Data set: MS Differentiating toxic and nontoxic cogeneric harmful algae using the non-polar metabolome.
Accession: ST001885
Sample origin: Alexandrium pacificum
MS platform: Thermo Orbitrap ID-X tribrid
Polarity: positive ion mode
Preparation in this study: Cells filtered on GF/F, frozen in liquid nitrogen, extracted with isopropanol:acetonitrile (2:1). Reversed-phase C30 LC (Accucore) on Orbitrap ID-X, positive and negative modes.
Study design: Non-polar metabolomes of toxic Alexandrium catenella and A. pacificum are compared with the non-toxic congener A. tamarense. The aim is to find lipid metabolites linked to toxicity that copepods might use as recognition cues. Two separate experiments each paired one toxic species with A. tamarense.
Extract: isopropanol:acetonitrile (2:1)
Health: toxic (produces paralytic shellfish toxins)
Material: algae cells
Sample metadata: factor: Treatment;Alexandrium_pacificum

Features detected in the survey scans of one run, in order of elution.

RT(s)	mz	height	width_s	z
235	890.573	4.6e5	4	-
235	690.509	2.5e6	4	1
235	705.520	1.1e6	5	1
235	852.677	8.2e5	4	-
235	768.562	7.5e5	5	1
235	349.237	5.2e5	3	-
236	588.499	8.5e5	4	1
236	726.588	6.4e5	4	1
236	546.473	3.8e5	3	-
236	765.539	1.1e6	4	1
236	478.389	1.0e6	4	-
236	729.607	4.5e5	6	-
236	624.593	4.2e5	5	-
236	718.541	3.9e5	4	-
237	635.503	6.2e5	3	1
238	839.528	1.7e6	4	1
238	383.331	1.1e6	4	1
238	982.646	7.8e5	4	1
238	862.604	4.8e5	4	1
238	816.635	4.3e5	3	1
238	471.404	1.7e6	4	1
238	952.666	1.5e6	4	1
238	488.431	1.5e6	4	1
238	558.509	1.0e6	4	1
238	493.386	9.4e5	3	1
238	661.519	4.1e5	4	-
239	644.492	1.3e6	6	1
239	878.693	3.8e5	4	1
239	895.844	8.9e5	4	1
239	728.604	8.8e5	7	-
239	798.646	5.1e5	5	1
239	917.826	4.3e5	2	1
239	807.770	4.0e5	4	-
240	871.868	2.0e6	4	1
240	752.567	1.4e6	4	1
240	1296.307	6.5e5	3	1
240	469.484	2.1e6	6	1
240	483.500	7.8e5	5	1
240	540.583	7.2e5	4	1
240	522.597	6.6e5	4	1
240	794.578	4.8e5	5	1
240	882.615	4.3e5	4	1
240	678.546	3.9e5	8	-
241	936.991	2.3e6	4	1
241	985.891	1.0e6	4	1
241	1083.904	8.2e5	3	1
241	951.006	7.7e5	4	1
241	1274.325	5.8e5	3	1
241	659.465	2.8e6	4	1
241	498.536	2.5e6	5	1
241	1007.873	2.1e6	4	1
241	682.541	1.4e6	5	1
241	860.588	8.0e5	3	1
241	1061.922	7.5e5	4	1
241	1035.906	6.9e5	4	1
241	649.519	6.2e5	4	1
241	637.483	5.8e5	4	1
241	1057.888	5.3e5	4	1
241	173.448	4.7e5	3	-
241	714.507	4.3e5	4	1
241	1193.893	4.0e5	4	1
241	593.514	3.8e5	6	-
241	690.530	3.8e5	8	1
242	633.449	2.0e6	4	1
242	633.506	1.9e6	4	1
242	561.451	1.5e6	4	1
242	815.724	1.2e6	7	1
242	575.503	8.7e5	5	1
242	822.586	7.0e5	6	-
242	543.441	6.9e5	4	1
243	823.604	2.4e6	5	1
243	656.525	8.6e5	5	1
243	1143.877	7.9e5	4	1
243	660.520	5.5e5	4	-
243	842.651	5.2e5	4	1
243	285.242	4.0e5	3	-
243	808.651	9.2e5	4	1
243	744.562	4.8e5	4	1
244	675.534	2.0e6	4	1
244	656.582	1.7e6	5	1
244	658.508	1.6e6	4	1
244	908.631	1.6e6	4	1
244	606.509	8.8e5	6	1
244	913.586	3.8e5	4	1
244	631.491	2.0e6	8	1
244	640.494	5.9e5	5	1
244	1033.948	5.6e5	3	1
244	590.478	4.8e5	9	1
245	1194.818	7.9e5	3	1
245	840.586	7.8e5	4	1
245	839.493	6.2e5	5	1
245	852.635	4.8e5	5	1
245	817.511	1.8e6	5	1
245	1641.130	5.2e5	4	1
246	604.494	1.7e6	4	1
246	591.498	8.3e5	6	1
246	752.604	6.9e5	4	1
246	682.598	5.9e5	4	1
246	609.509	2.1e6	6	1
246	696.614	1.5e6	7	1
246	674.536	9.4e5	4	1
246	760.557	7.5e5	8	-
246	747.661	5.3e5	6	1
246	1111.938	4.6e5	3	1
246	648.520	4.4e5	5	-
246	653.547	4.3e5	8	1
246	1607.076	4.0e5	4	1
247	1499.047	8.1e5	4	1
247	834.666	6.2e5	4	1
247	538.567	5.6e5	4	1
247	532.436	5.2e5	4	1
247	448.451	3.8e5	4	-
248	710.629	8.2e5	8	1
248	679.671	7.5e5	7	-
248	892.578	7.5e5	4	1
248	359.258	6.7e5	5	1
248	669.488	6.2e5	4	1
248	564.462	4.9e5	4	1
248	687.499	1.7e6	4	1
248	451.462	1.5e6	4	1
248	731.536	1.4e6	5	1
248	385.274	4.3e5	4	-
249	391.284	2.4e6	9	-
249	752.544	1.1e6	4	1
249	794.578	9.0e5	4	-
249	1395.971	8.6e5	4	1
249	725.454	8.0e5	6	1
249	588.499	7.1e5	4	1
249	777.468	4.6e5	3	1
249	708.556	9.1e5	4	1
249	613.483	7.2e5	4	1
249	652.551	5.6e5	6	1
249	780.562	5.5e5	3	1
249	657.507	4.7e5	5	-
249	949.568	4.1e5	4	1
250	838.571	3.4e6	4	1
250	814.619	3.0e6	4	1
250	367.336	5.5e5	4	1
250	1321.955	4.3e5	3	1
250	658.541	1.3e6	9	-
250	778.547	5.5e5	3	-
250	437.345	4.3e5	8	-
251	800.529	5.9e5	4	1
252	1000.724	1.1e6	5	1
252	958.677	9.9e5	4	1
252	930.645	9.4e5	5	1
252	1014.739	8.6e5	4	1
252	764.625	8.4e5	5	1
252	602.478	8.1e5	7	1
252	413.266	4.5e5	6	1
252	470.504	3.8e5	3	1
252	512.551	2.4e6	4	1
252	628.494	1.7e6	6	1
252	526.567	1.6e6	4	1
253	780.596	5.2e5	4	1
254	560.467	7.2e5	7	1
254	633.449	4.4e5	4	1
254	635.465	2.1e6	8	1
254	764.544	5.6e5	4	1
254	664.551	4.0e5	4	1
254	558.488	3.9e5	5	-
255	576.499	1.2e6	4	1
255	659.544	6.0e5	8	1
255	1297.955	5.9e5	3	1
255	636.520	7.6e5	4	1
255	790.640	6.2e5	4	1
255	451.462	5.2e5	6	-
256	625.552	1.0e6	4	1
256	802.619	7.1e5	4	1
256	663.499	3.2e6	4	1
256	1347.971	2.9e6	4	1
256	638.608	2.8e6	4	1
256	609.449	2.8e6	5	1
256	707.536	1.9e6	6	1
256	335.258	1.8e6	4	1
256	1271.940	1.3e6	4	1
256	645.488	1.3e6	4	1
256	714.588	1.1e6	4	1
256	784.630	8.8e5	4	1
256	753.468	7.5e5	6	1
256	285.242	4.3e5	3	-
257	775.533	1.8e6	5	1
257	632.525	1.1e6	6	1
257	587.467	1.1e6	4	-
257	750.603	6.2e5	4	1
257	569.456	4.2e5	4	1
257	608.598	4.0e5	5	1
257	701.454	1.5e6	5	1
257	724.532	4.2e5	6	1
257	173.449	4.1e5	4	-
258	810.573	6.1e5	4	1
259	690.507	1.8e6	5	1
259	970.682	1.5e6	4	1
259	768.635	2.1e6	4	1
259	1352.041	5.2e5	3	1
260	651.567	1.8e6	7	1
260	668.619	1.1e6	4	1
260	717.581	7.3e5	4	1
260	578.514	5.4e5	5	1
260	716.523	4.1e5	6	1
260	694.505	1.2e6	3	-
260	716.487	5.7e5	3	1
260	602.514	3.9e5	5	1
261	633.524	1.1e6	4	1
261	664.624	9.9e5	5	1
261	675.571	1.5e6	4	1
261	689.586	8.2e5	4	1
261	720.599	5.1e5	5	-
262	588.466	1.8e6	5	1
262	562.483	1.1e6	5	1
262	828.635	1.0e6	4	1
262	718.541	7.4e5	4	1
262	1402.056	7.3e5	3	1
263	695.504	1.5e6	4	1
263	677.583	1.4e6	4	1
263	772.587	6.9e5	6	1
263	803.483	6.4e5	6	1
264	1448.003	2.4e6	4	1
264	706.541	2.2e6	4	1
264	894.682	2.1e6	4	1
264	814.635	9.6e5	4	1
264	800.619	9.4e5	5	1
264	534.452	8.1e5	12	1
264	1443.048	6.6e5	3	1
264	439.462	6.5e5	5	-
264	771.567	6.0e5	3	-
264	604.530	5.6e5	10	1
264	385.274	2.8e6	4	1
264	751.470	1.5e6	7	1
264	715.566	1.4e6	4	1
264	698.539	7.6e5	5	1
264	579.510	6.7e5	4	-
264	786.603	6.1e5	4	1
264	774.547	5.1e5	4	-
265	674.536	5.2e5	4	1
265	762.573	5.2e5	4	-
265	1297.956	2.0e6	4	1
265	1002.739	1.6e6	4	1
265	173.448	6.5e5	4	-
266	932.661	3.1e6	4	1
266	545.456	2.0e6	7	1
266	614.481	2.0e6	4	1
266	592.650	1.8e6	4	1
266	1016.755	1.1e6	4	1
266	701.586	7.6e5	5	1
266	1303.021	5.3e5	4	1
266	664.588	4.1e5	4	-
266	691.635	3.9e5	4	1
266	563.467	2.3e6	7	1
266	608.525	1.6e6	6	1
266	960.692	9.1e5	4	1
266	1325.003	7.6e5	6	1
266	677.619	7.4e5	4	1
266	635.572	7.0e5	4	1
266	659.540	6.3e5	7	-
266	569.435	5.2e5	4	1
266	650.583	4.8e5	6	1
266	715.602	4.7e5	6	1
266	540.535	4.5e5	6	1
267	594.509	7.7e5	6	1
267	627.507	7.6e5	8	1
267	1072.699	4.4e5	3	1
268	1147.909	3.4e6	4	1
268	605.525	1.6e6	10	-
268	1174.956	8.5e5	4	1
268	1180.021	7.8e5	3	1
268	335.258	4.6e5	7	-
268	577.519	4.4e5	7	1
268	370.355	4.3e5	6	-
268	679.491	4.1e5	19	1
268	733.645	9.5e5	6	1
268	1171.909	5.5e5	3	1
268	679.562	5.4e5	3	1
268	626.536	4.3e5	9	-
269	825.549	1.8e6	3	1
269	681.528	1.3e6	3	1
269	289.216	1.2e6	10	-
269	603.535	1.2e6	4	1
269	775.549	1.2e6	4	1
269	771.573	8.2e5	4	1
269	601.423	7.0e5	4	1
269	566.478	6.1e5	6	1
269	771.515	4.1e5	4	1
269	896.640	4.0e5	4	1
269	749.533	3.8e5	7	1
270	606.509	3.0e6	3	1
270	766.559	2.9e6	6	1
270	800.604	2.5e6	4	1
270	611.465	1.7e6	2	1
270	797.530	1.1e6	3	1
270	685.480	8.2e5	3	-
270	846.609	8.0e5	4	1
270	684.556	7.1e5	3	1
270	912.635	6.2e5	4	1
270	662.535	5.9e5	4	1
270	639.498	5.5e5	3	1
270	705.578	5.4e5	3	1
270	338.342	4.6e5	12	-
270	693.578	4.2e5	3	1
270	1202.003	4.1e5	4	1
270	592.494	1.7e6	4	1
270	597.449	1.1e6	3	1
270	694.540	8.6e5	4	-
270	1197.924	7.4e5	6	1
270	542.514	6.3e5	3	-
270	673.480	4.9e5	3	-
270	569.456	4.4e5	3	-
271	668.525	2.0e6	4	1
271	1224.971	6.6e5	3	1
271	1273.955	5.4e5	3	1
271	923.680	3.8e5	3	-
271	922.677	3.8e5	4	-
271	369.352	1.3e6	6	-
272	1221.924	3.2e6	3	1
272	640.530	1.3e6	3	1
272	687.496	9.0e5	3	1
272	311.237	8.1e5	5	-
272	313.274	7.6e5	7	-
272	725.518	7.5e5	4	-
272	703.452	7.4e5	7	-
272	1243.988	6.6e5	4	-
272	751.589	6.5e5	4	1
272	1195.909	4.7e5	2	1
272	644.525	4.0e5	9	-
272	642.509	4.0e5	8	1
272	651.438	2.8e6	6	1
272	850.617	1.6e6	4	1
272	587.467	9.6e5	5	1
272	653.523	8.3e5	6	-
272	606.529	8.1e5	10	1
272	726.521	6.1e5	3	-
272	477.478	5.6e5	6	1
272	780.577	4.2e5	4	-
272	1060.802	3.9e5	4	-
273	720.562	3.2e6	4	1
273	569.456	8.1e5	4	1
273	1242.984	7.9e5	5	-
273	676.599	5.7e5	6	1
273	790.559	5.6e5	4	1
273	676.572	5.4e5	4	-
273	482.457	4.7e5	4	-
273	1363.060	4.7e5	4	1
274	424.451	1.8e6	5	1
274	750.586	1.5e6	5	-
274	631.540	1.3e6	7	1
274	848.588	1.2e6	4	1
274	700.588	5.2e5	5	-
274	782.572	4.7e5	4	-
275	756.598	8.4e5	4	1
275	776.583	5.0e5	6	1
275	674.516	4.6e5	6	-
275	618.509	4.6e5	8	-
275	782.650	4.7e5	3	1
275	972.692	4.2e5	4	1
276	339.289	5.1e5	4	-
276	751.533	2.6e6	5	1
276	610.184	1.4e6	4	1
277	774.609	5.2e5	4	1
277	1274.959	4.2e5	3	1
277	780.635	5.8e5	6	1
278	1129.685	2.5e6	5	1
278	661.480	2.2e6	6	1
278	754.619	2.0e6	6	1
278	684.556	1.5e6	5	1
278	800.661	5.8e5	5	1
279	756.556	2.5e6	5	1
279	436.342	1.5e6	13	-
279	416.373	6.0e5	12	-
280	478.389	1.4e6	11	1
280	784.588	6.1e5	5	1
280	806.614	5.2e5	5	1
280	761.512	5.1e5	6	1
280	660.556	5.0e5	5	1
280	914.651	4.1e5	7	1
280	942.682	3.7e5	6	1
280	492.405	7.2e5	12	1
280	759.567	5.0e5	4	1
280	709.573	4.3e5	8	-
281	1028.755	9.2e5	7	1
281	1004.755	7.3e5	4	1
281	962.708	5.3e5	4	1
281	1018.770	5.1e5	4	1
281	934.677	5.0e5	4	1
281	637.480	1.0e6	5	1
281	958.734	7.1e5	6	1
281	1042.771	5.6e5	6	1
281	450.467	5.5e5	5	1
281	704.523	3.9e5	6	1
282	707.703	2.6e6	7	1
282	550.629	2.2e6	5	1
282	986.708	5.9e5	7	1
282	437.345	4.5e5	14	-
282	626.512	1.3e6	4	1
283	586.519	1.8e6	4	1
283	958.677	7.6e5	7	1
283	749.677	3.2e6	6	1
283	1047.877	3.0e6	3	1
283	530.478	7.7e5	4	1
283	413.266	6.9e5	11	1
283	949.605	6.5e5	4	1
